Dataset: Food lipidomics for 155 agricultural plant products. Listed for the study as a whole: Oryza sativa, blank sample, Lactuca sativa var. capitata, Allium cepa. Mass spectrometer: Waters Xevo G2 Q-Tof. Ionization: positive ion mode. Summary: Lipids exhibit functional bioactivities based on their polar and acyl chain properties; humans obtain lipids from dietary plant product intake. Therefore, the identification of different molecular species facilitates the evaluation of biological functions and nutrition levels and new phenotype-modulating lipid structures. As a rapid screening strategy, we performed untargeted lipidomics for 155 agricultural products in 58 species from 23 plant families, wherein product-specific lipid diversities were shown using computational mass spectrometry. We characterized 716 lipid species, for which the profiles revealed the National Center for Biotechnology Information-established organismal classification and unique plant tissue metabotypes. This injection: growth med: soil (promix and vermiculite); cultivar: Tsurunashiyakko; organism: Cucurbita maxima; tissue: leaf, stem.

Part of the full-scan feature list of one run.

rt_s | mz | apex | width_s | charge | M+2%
575 | 747.606 | 4.4e2 | 2 | - | -
575 | 671.478 | 3.2e2 | 6 | - | -
575 | 149.930 | 1.3e3 | 17 | - | -
576 | 1047.925 | 6.3e2 | 4 | - | -
576 | 167.035 | 5.2e2 | 3 | - | -
576 | 711.486 | 4.0e2 | 3 | - | -
576 | 871.577 | 1.4e3 | 10 | - | -
576 | 688.492 | 1.3e3 | 6 | - | -
576 | 690.494 | 8.8e2 | 1 | - | -
576 | 1048.929 | 8.2e2 | 3 | - | -
576 | 956.865 | 5.0e2 | 3 | - | -
576 | 1098.775 | 4.5e2 | 2 | - | -
576 | 897.847 | 3.9e2 | 2 | - | -
576 | 857.719 | 3.4e2 | 3 | - | -
576 | 832.795 | 3.1e2 | 2 | - | -
576 | 695.460 | 2.9e2 | 3 | - | -
576 | 712.499 | 7.3e2 | 3 | - | -
576 | 1032.877 | 6.9e2 | 2 | - | -
576 | 1048.949 | 6.1e2 | 2 | - | -
576 | 714.507 | 5.3e2 | 6 | - | -
576 | 1095.765 | 5.5e2 | 2 | 1 | -
576 | 748.597 | 3.4e2 | 2 | - | -
577 | 391.287 | 1.4e3 | 2 | - | -
577 | 1009.912 | 3.3e2 | 2 | - | -
577 | 1051.891 | 3.1e2 | 3 | - | -
577 | 573.490 | 5.8e2 | 1 | - | -
577 | 756.548 | 4.6e2 | 2 | - | -
577 | 695.473 | 3.3e2 | 2 | - | -
577 | 716.536 | 2.9e2 | 2 | - | -
577 | 872.586 | 8.2e2 | 5 | - | -
577 | 712.491 | 6.5e2 | 4 | - | -
577 | 857.817 | 5.6e2 | 3 | - | -
577 | 694.662 | 5.6e2 | 2 | - | -
577 | 893.571 | 6.4e2 | 2 | - | -
577 | 1097.767 | 6.3e2 | 2 | - | -
577 | 207.161 | 3.6e2 | 2 | - | -
577 | 689.518 | 3.0e2 | 3 | - | -
577 | 1034.909 | 2.9e2 | 2 | - | -
578 | 689.492 | 4.8e2 | 7 | - | -
578 | 129.099 | 3.9e2 | 1 | - | -
578 | 871.592 | 1.1e3 | 2 | - | -
578 | 190.955 | 8.5e2 | 4 | - | -
578 | 169.135 | 5.3e2 | 1 | - | -
578 | 729.728 | 4.0e2 | 2 | - | -
578 | 1049.873 | 1.0e3 | 5 | 1 | -
578 | 395.369 | 8.4e2 | 7 | - | -
578 | 710.502 | 3.3e2 | 6 | - | -
578 | 832.809 | 3.0e2 | 1 | - | -
578 | 709.636 | 2.9e2 | 3 | - | -
579 | 392.299 | 5.0e2 | 2 | - | -
579 | 894.551 | 4.1e2 | 3 | - | -
579 | 893.521 | 3.6e2 | 3 | - | -
579 | 717.526 | 3.4e2 | 1 | - | -
579 | 759.573 | 3.2e2 | 4 | - | -
579 | 671.670 | 1.2e3 | 5 | - | -
579 | 871.561 | 8.8e2 | 4 | - | -
579 | 856.805 | 7.7e2 | 5 | - | -
579 | 537.442 | 5.1e2 | 9 | - | -
579 | 1112.724 | 4.5e2 | 5 | - | -
580 | 1008.913 | 7.2e2 | 2 | - | -
580 | 873.573 | 5.0e2 | 2 | - | -
580 | 1096.786 | 3.4e2 | 3 | - | -
580 | 688.500 | 1.2e3 | 5 | - | -
580 | 710.468 | 3.9e2 | 3 | - | -
580 | 691.540 | 3.8e2 | 3 | - | -
581 | 427.378 | 6.2e2 | 3 | - | -
581 | 1025.837 | 4.3e2 | 2 | - | -
581 | 748.618 | 9.6e2 | 7 | - | -
581 | 1047.911 | 6.9e2 | 9 | - | -
581 | 883.820 | 4.8e2 | 5 | - | -
582 | 880.833 | 5.8e2 | 7 | - | -
582 | 199.164 | 5.6e2 | 3 | - | -
582 | 1111.757 | 5.3e2 | 7 | - | -
582 | 997.704 | 5.3e2 | 3 | - | -
582 | 756.563 | 4.7e2 | 7 | - | -
582 | 1026.828 | 4.6e2 | 4 | - | -
582 | 1048.930 | 3.3e2 | 5 | - | -
582 | 1051.866 | 3.1e2 | 8 | - | -
582 | 858.814 | 1.2e3 | 7 | - | -
582 | 747.619 | 8.6e2 | 6 | - | -
582 | 872.574 | 6.8e2 | 5 | - | -
582 | 907.864 | 5.4e2 | 2 | - | -
582 | 1077.885 | 3.7e2 | 8 | - | -
583 | 859.805 | 8.7e2 | 5 | - | -
583 | 999.686 | 7.9e2 | 6 | 1 | -
583 | 1063.929 | 7.7e2 | 5 | - | -
583 | 950.854 | 7.1e2 | 5 | - | -
583 | 833.780 | 4.7e2 | 4 | - | -
583 | 766.799 | 4.3e2 | 4 | - | -
583 | 1064.919 | 3.9e2 | 5 | - | -
584 | 688.485 | 1.4e3 | 4 | - | -
584 | 949.862 | 6.4e2 | 6 | - | -
584 | 1109.735 | 6.4e2 | 6 | 1 | -
584 | 573.496 | 5.2e2 | 2 | - | -
584 | 758.557 | 3.0e2 | 5 | - | -
584 | 690.512 | 7.4e2 | 11 | - | -
584 | 714.513 | 6.3e2 | 5 | - | -
584 | 1025.827 | 5.4e2 | 4 | - | -
584 | 906.859 | 5.1e2 | 4 | - | -
584 | 937.883 | 3.4e2 | 4 | - | -
585 | 1111.734 | 5.4e2 | 8 | - | -
586 | 806.800 | 7.5e2 | 6 | - | -
586 | 1047.869 | 4.7e2 | 4 | - | -
586 | 983.901 | 3.0e2 | 1 | - | -
586 | 906.842 | 6.6e2 | 4 | - | -
586 | 880.849 | 4.6e2 | 1 | - | -
586 | 982.900 | 2.9e2 | 4 | - | -
587 | 688.513 | 4.7e2 | 4 | - | -
587 | 821.819 | 4.0e2 | 2 | - | -
587 | 679.631 | 7.3e2 | 2 | - | -
587 | 712.489 | 5.7e2 | 6 | - | -
587 | 149.928 | 5.3e2 | 2 | - | -
587 | 1024.880 | 4.3e2 | 7 | - | -
587 | 846.830 | 3.9e2 | 3 | - | -
587 | 949.834 | 3.6e2 | 2 | - | -
587 | 1049.855 | 6.7e2 | 1 | - | -
587 | 781.786 | 4.8e2 | 4 | 1 | -
587 | 1046.873 | 3.4e2 | 4 | - | -
587 | 692.525 | 3.4e2 | 2 | - | -
587 | 695.472 | 3.1e2 | 1 | - | -
587 | 1136.980 | 3.0e2 | 6 | - | -
587 | 872.579 | 7.3e2 | 2 | - | -
587 | 714.484 | 6.4e2 | 5 | - | -
588 | 893.549 | 7.4e2 | 5 | 1 | -
588 | 129.099 | 5.6e2 | 3 | - | -
588 | 147.932 | 1.1e3 | 8 | - | -
588 | 710.462 | 4.7e2 | 2 | - | -
588 | 695.460 | 3.8e2 | 5 | - | -
588 | 689.483 | 3.7e2 | 2 | - | -
588 | 621.658 | 8.3e2 | 2 | - | -
588 | 279.162 | 5.2e2 | 2 | - | -
588 | 898.816 | 4.3e2 | 2 | - | -
588 | 757.560 | 4.0e2 | 1 | 1 | -
588 | 671.465 | 2.9e2 | 3 | - | -
588 | 397.383 | 1.4e3 | 6 | 1 | -
588 | 911.826 | 1.2e3 | 2 | 1 | -
588 | 536.455 | 3.6e2 | 3 | - | -
589 | 536.440 | 8.9e2 | 3 | - | -
589 | 167.031 | 6.1e2 | 3 | - | -
589 | 693.432 | 4.0e2 | 2 | - | -
589 | 976.977 | 3.4e2 | 5 | - | -
589 | 1001.718 | 5.6e2 | 1 | - | -
589 | 622.658 | 4.6e2 | 3 | - | -
589 | 689.509 | 4.5e2 | 4 | - | -
589 | 392.285 | 7.4e2 | 1 | - | -
589 | 983.890 | 5.3e2 | 2 | - | -
589 | 693.445 | 5.1e2 | 3 | - | -
589 | 716.510 | 3.7e2 | 2 | - | -
589 | 670.651 | 3.0e2 | 2 | - | -
590 | 167.036 | 5.5e2 | 3 | - | -
590 | 647.670 | 4.8e2 | 4 | - | -
590 | 169.131 | 2.9e2 | 2 | - | -
590 | 906.859 | 2.9e2 | 1 | - | -
590 | 188.957 | 8.6e2 | 3 | - | -
591 | 1061.914 | 5.1e2 | 2 | - | -
591 | 909.861 | 1.3e3 | 4 | - | -
591 | 575.500 | 4.7e2 | 3 | - | -
591 | 1001.729 | 3.4e2 | 3 | - | -
591 | 892.554 | 3.0e2 | 2 | - | -
591 | 847.814 | 5.1e2 | 2 | - | -
591 | 573.488 | 3.9e2 | 5 | - | -
591 | 780.554 | 3.8e2 | 4 | - | -
591 | 671.474 | 3.7e2 | 4 | - | -
591 | 695.454 | 3.4e2 | 8 | - | -
591 | 392.289 | 5.8e2 | 9 | - | -
591 | 872.583 | 5.4e2 | 9 | - | -
591 | 696.667 | 4.7e2 | 3 | - | -
591 | 338.339 | 3.4e2 | 5 | - | -
592 | 904.800 | 5.0e2 | 7 | - | -
592 | 951.860 | 4.8e2 | 4 | - | -
592 | 118.086 | 4.2e2 | 4 | - | -
593 | 688.490 | 1.3e3 | 12 | - | -
593 | 912.844 | 5.9e2 | 4 | - | -
593 | 756.726 | 4.7e2 | 5 | - | -
593 | 895.546 | 3.9e2 | 5 | - | -
594 | 932.870 | 7.7e2 | 6 | - | -
594 | 903.788 | 5.5e2 | 6 | - | -
594 | 698.669 | 5.0e2 | 6 | 1 | 22
594 | 913.866 | 4.6e2 | 3 | - | -
594 | 681.634 | 7.6e2 | 4 | - | -
594 | 689.495 | 5.4e2 | 9 | - | -
594 | 933.855 | 5.2e2 | 8 | - | -
594 | 908.862 | 4.7e2 | 3 | - | -
594 | 968.891 | 4.5e2 | 4 | - | -
594 | 699.664 | 4.3e2 | 6 | 1 | -
594 | 639.694 | 3.8e2 | 4 | - | -
595 | 901.874 | 7.7e2 | 7 | - | -
595 | 682.628 | 4.4e2 | 6 | - | -
596 | 893.530 | 6.8e2 | 7 | - | -
596 | 690.495 | 5.7e2 | 5 | - | -
596 | 832.812 | 3.1e2 | 5 | - | -
596 | 279.156 | 6.7e2 | 4 | - | -
596 | 757.547 | 3.7e2 | 5 | - | -
596 | 1008.901 | 3.6e2 | 4 | - | -
596 | 926.904 | 3.0e2 | 3 | - | -
596 | 158.156 | 3.0e2 | 6 | - | -
597 | 859.814 | 1.3e3 | 7 | - | -
597 | 902.865 | 3.2e2 | 7 | - | -
598 | 338.343 | 3.9e2 | 5 | - | -
598 | 573.480 | 3.5e2 | 4 | - | -
598 | 681.644 | 3.2e2 | 4 | - | -
599 | 693.432 | 3.1e2 | 3 | - | -
599 | 690.723 | 9.6e2 | 3 | - | -
599 | 188.958 | 1.0e3 | 8 | - | -
599 | 873.599 | 9.6e2 | 2 | - | -
599 | 894.558 | 4.5e2 | 4 | - | -
600 | 149.931 | 1.0e3 | 3 | - | -
600 | 858.824 | 1.0e3 | 2 | - | -
600 | 167.031 | 6.8e2 | 3 | - | -
600 | 712.478 | 4.8e2 | 3 | - | -
600 | 1078.895 | 4.7e2 | 3 | - | -
600 | 129.102 | 3.5e2 | 10 | - | -
600 | 940.866 | 4.6e2 | 2 | - | -
600 | 409.384 | 4.1e2 | 2 | 1 | -
600 | 778.546 | 3.4e2 | 6 | - | -
600 | 899.856 | 1.6e3 | 2 | - | -
600 | 895.547 | 3.5e2 | 1 | - | -
600 | 715.496 | 3.2e2 | 2 | - | -
601 | 391.279 | 1.5e3 | 3 | - | -
601 | 691.725 | 8.3e2 | 2 | - | -
601 | 888.833 | 4.6e2 | 2 | - | -
601 | 892.533 | 9.1e2 | 1 | - | -
601 | 756.552 | 8.0e2 | 3 | 1 | -
601 | 907.510 | 6.3e2 | 3 | - | -
601 | 546.513 | 4.6e2 | 3 | - | -
601 | 873.578 | 4.6e2 | 6 | - | -
601 | 757.572 | 3.6e2 | 2 | - | -
601 | 690.493 | 7.0e2 | 2 | - | -
601 | 690.711 | 1.5e3 | 6 | - | -
601 | 279.159 | 6.2e2 | 2 | - | -
602 | 920.844 | 2.9e2 | 3 | - | -
602 | 536.441 | 7.4e2 | 4 | - | -
602 | 872.554 | 4.1e2 | 3 | - | -
602 | 711.482 | 3.2e2 | 2 | - | -
602 | 545.512 | 6.2e2 | 1 | - | -
602 | 689.492 | 5.3e2 | 2 | - | -
602 | 872.592 | 4.8e2 | 2 | - | -
602 | 1034.945 | 3.5e2 | 2 | - | -
602 | 858.814 | 8.6e2 | 1 | - | -
602 | 712.492 | 7.5e2 | 3 | - | -
602 | 912.862 | 5.2e2 | 4 | - | -
603 | 691.721 | 4.1e2 | 2 | - | -
603 | 147.934 | 6.8e2 | 2 | - | -
603 | 714.510 | 4.7e2 | 3 | - | -
603 | 1035.925 | 3.0e2 | 2 | - | -
603 | 871.583 | 1.0e3 | 2 | - | -
603 | 671.462 | 4.0e2 | 1 | - | -
603 | 537.442 | 4.5e2 | 3 | - | -
604 | 911.844 | 1.4e3 | 4 | 1 | -
604 | 1034.934 | 3.4e2 | 3 | - | -
604 | 858.837 | 6.8e2 | 3 | - | -
604 | 1034.914 | 3.2e2 | 3 | - | -
604 | 872.583 | 5.8e2 | 3 | - | -
604 | 951.864 | 5.2e2 | 4 | - | -
604 | 207.160 | 3.7e2 | 4 | - | -
604 | 715.439 | 3.0e2 | 1 | - | -
604 | 756.580 | 3.0e2 | 3 | - | -
605 | 893.531 | 8.0e2 | 2 | - | -
605 | 713.501 | 3.6e2 | 2 | - | -
605 | 892.514 | 3.2e2 | 3 | - | -
605 | 1059.996 | 3.0e2 | 2 | - | -
605 | 714.492 | 5.9e2 | 1 | - | -
605 | 129.103 | 5.4e2 | 1 | - | -
605 | 409.379 | 7.6e2 | 2 | - | -
605 | 959.886 | 5.4e2 | 2 | - | -
605 | 711.464 | 3.1e2 | 2 | - | -
606 | 884.858 | 1.5e3 | 2 | - | -
606 | 149.932 | 1.0e3 | 3 | - | -
606 | 1035.944 | 3.7e2 | 1 | - | -
606 | 693.448 | 3.2e2 | 2 | - | -
606 | 1059.006 | 4.9e2 | 4 | - | -
606 | 756.549 | 3.8e2 | 4 | - | -
606 | 978.873 | 3.2e2 | 2 | - | -
606 | 899.844 | 3.1e2 | 1 | - | -
606 | 912.845 | 3.1e2 | 2 | 1 | -
607 | 190.956 | 9.9e2 | 4 | - | -
607 | 149.023 | 9.4e2 | 5 | - | -
607 | 392.283 | 4.6e2 | 8 | - | -
607 | 1027.761 | 4.3e2 | 5 | - | -
607 | 147.931 | 1.1e3 | 10 | - | -
607 | 980.892 | 7.4e2 | 2 | - | -
607 | 689.504 | 5.1e2 | 4 | - | -
607 | 573.486 | 3.7e2 | 2 | - | -
607 | 1048.917 | 3.6e2 | 1 | - | -
607 | 1029.769 | 4.4e2 | 4 | - | -
607 | 859.818 | 3.8e2 | 1 | - | -
607 | 690.507 | 7.1e2 | 7 | 1 | -
607 | 778.538 | 3.4e2 | 3 | - | -
608 | 925.867 | 8.3e2 | 2 | 1 | -
608 | 536.433 | 6.5e2 | 11 | - | -
608 | 410.387 | 4.4e2 | 3 | - | -
608 | 129.106 | 4.1e2 | 2 | - | -
608 | 207.156 | 2.9e2 | 3 | - | -
608 | 188.961 | 9.5e2 | 2 | - | -
608 | 1027.743 | 5.7e2 | 3 | 1 | 92
608 | 893.521 | 4.6e2 | 2 | - | -
608 | 710.473 | 4.2e2 | 3 | - | -
608 | 714.506 | 3.4e2 | 2 | - | -
608 | 951.848 | 4.4e2 | 1 | - | -
608 | 981.883 | 3.9e2 | 3 | - | -
608 | 909.855 | 3.9e2 | 3 | - | -
608 | 892.530 | 3.6e2 | 4 | - | -
609 | 689.498 | 5.8e2 | 9 | - | -
609 | 1221.073 | 3.4e2 | 3 | 1 | -
610 | 1047.911 | 2.9e2 | 7 | - | -
610 | 976.733 | 7.7e2 | 4 | - | -
610 | 671.472 | 4.8e2 | 5 | - | -
611 | 1048.912 | 1.4e3 | 8 | 1 | 37
611 | 681.638 | 8.3e2 | 6 | 1 | -
611 | 1004.923 | 5.8e2 | 4 | 1 | 21
611 | 997.835 | 5.2e2 | 3 | 1 | -
612 | 981.851 | 9.9e2 | 7 | - | -
612 | 167.037 | 8.2e2 | 4 | - | -
612 | 838.836 | 5.6e2 | 3 | - | -
612 | 898.846 | 4.4e2 | 4 | 1 | -
612 | 983.858 | 4.2e2 | 3 | - | -
612 | 171.147 | 3.9e2 | 5 | - | -
612 | 1004.899 | 3.6e2 | 3 | - | -
612 | 887.854 | 1.5e3 | 7 | 1 | -
612 | 908.866 | 6.1e2 | 5 | - | -
612 | 1064.934 | 3.3e2 | 4 | - | -
612 | 977.711 | 3.0e2 | 7 | - | -
613 | 981.838 | 9.9e2 | 7 | 1 | -
613 | 991.909 | 4.4e2 | 4 | - | -
613 | 279.161 | 3.3e2 | 8 | - | -
613 | 777.816 | 3.1e2 | 3 | - | -
613 | 914.854 | 5.4e2 | 4 | 1 | -
613 | 619.621 | 3.5e2 | 4 | - | -
613 | 884.858 | 3.4e2 | 3 | - | -
613 | 894.551 | 3.1e2 | 8 | - | -
614 | 149.933 | 7.2e2 | 5 | - | -
614 | 898.860 | 4.6e2 | 9 | - | -
614 | 118.086 | 3.7e2 | 6 | - | -
614 | 130.048 | 3.1e2 | 2 | - | -
615 | 909.880 | 5.1e2 | 2 | - | -
615 | 207.161 | 3.3e2 | 2 | - | -
615 | 838.819 | 2.9e2 | 5 | - | -
616 | 409.379 | 1.2e3 | 3 | - | -
616 | 851.833 | 5.4e2 | 3 | - | -
616 | 427.380 | 3.8e2 | 2 | - | -
616 | 409.384 | 1.3e3 | 9 | - | -
616 | 1018.923 | 1.2e3 | 2 | - | -
616 | 690.506 | 5.2e2 | 2 | - | -
617 | 170.129 | 1.3e3 | 37 | - | -
617 | 688.492 | 1.2e3 | 21 | - | -
617 | 714.497 | 6.1e2 | 2 | - | -
617 | 1066.751 | 4.4e2 | 2 | - | -
617 | 850.838 | 6.0e2 | 4 | - | -
617 | 851.849 | 5.4e2 | 1 | - | -
617 | 756.568 | 4.4e2 | 6 | - | -
617 | 710.479 | 5.0e2 | 1 | - | -
617 | 872.596 | 4.2e2 | 3 | - | -
618 | 338.347 | 3.6e2 | 2 | - | -
618 | 536.432 | 5.3e2 | 5 | - | -
618 | 834.831 | 1.0e3 | 5 | - | -
618 | 964.900 | 4.8e2 | 1 | - | -
618 | 689.469 | 4.0e2 | 2 | - | -
618 | 1018.885 | 3.5e2 | 2 | - | -
618 | 758.554 | 3.0e2 | 4 | - | -
618 | 693.451 | 6.6e2 | 2 | - | -
618 | 156.114 | 4.1e2 | 4 | - | -
618 | 241.205 | 3.6e2 | 2 | - | -
619 | 871.569 | 1.0e3 | 2 | - | -
619 | 190.960 | 7.9e2 | 3 | - | -
619 | 1017.894 | 6.4e2 | 2 | - | -
619 | 392.293 | 5.1e2 | 8 | - | -
619 | 922.867 | 3.1e2 | 2 | - | -
619 | 871.583 | 8.9e2 | 4 | - | -
619 | 714.507 | 4.8e2 | 3 | - | -
619 | 167.033 | 4.3e2 | 9 | - | -
619 | 936.871 | 8.6e2 | 3 | 1 | -
619 | 850.802 | 5.7e2 | 2 | - | -
619 | 835.838 | 5.0e2 | 2 | - | -
619 | 960.900 | 3.5e2 | 2 | - | -
620 | 778.515 | 6.7e2 | 2 | - | -
620 | 757.567 | 3.5e2 | 1 | - | -
620 | 410.381 | 5.5e2 | 4 | - | -
620 | 666.713 | 4.9e2 | 2 | - | -
620 | 892.533 | 4.7e2 | 2 | - | -
620 | 695.467 | 4.0e2 | 3 | - | -
620 | 717.433 | 3.2e2 | 2 | - | -
620 | 756.551 | 5.3e2 | 2 | - | -
621 | 690.510 | 7.1e2 | 2 | - | -
621 | 979.911 | 6.2e2 | 3 | - | -
621 | 537.440 | 4.8e2 | 2 | - | -
621 | 886.851 | 6.8e2 | 2 | 1 | -
621 | 872.594 | 4.9e2 | 2 | - | -
621 | 171.145 | 4.1e2 | 2 | - | -
621 | 923.891 | 3.4e2 | 5 | - | -
622 | 149.023 | 1.1e3 | 5 | - | -
622 | 893.540 | 6.3e2 | 3 | - | -
622 | 850.821 | 5.7e2 | 2 | - | -
622 | 980.917 | 3.7e2 | 3 | - | -
622 | 191.070 | 3.4e2 | 1 | - | -
622 | 147.931 | 1.2e3 | 9 | - | -
622 | 575.502 | 3.5e2 | 2 | - | -
622 | 710.473 | 6.1e2 | 5 | - | -
622 | 898.856 | 9.7e2 | 2 | - | -
622 | 695.479 | 5.9e2 | 1 | - | -
623 | 899.840 | 6.1e2 | 2 | - | -
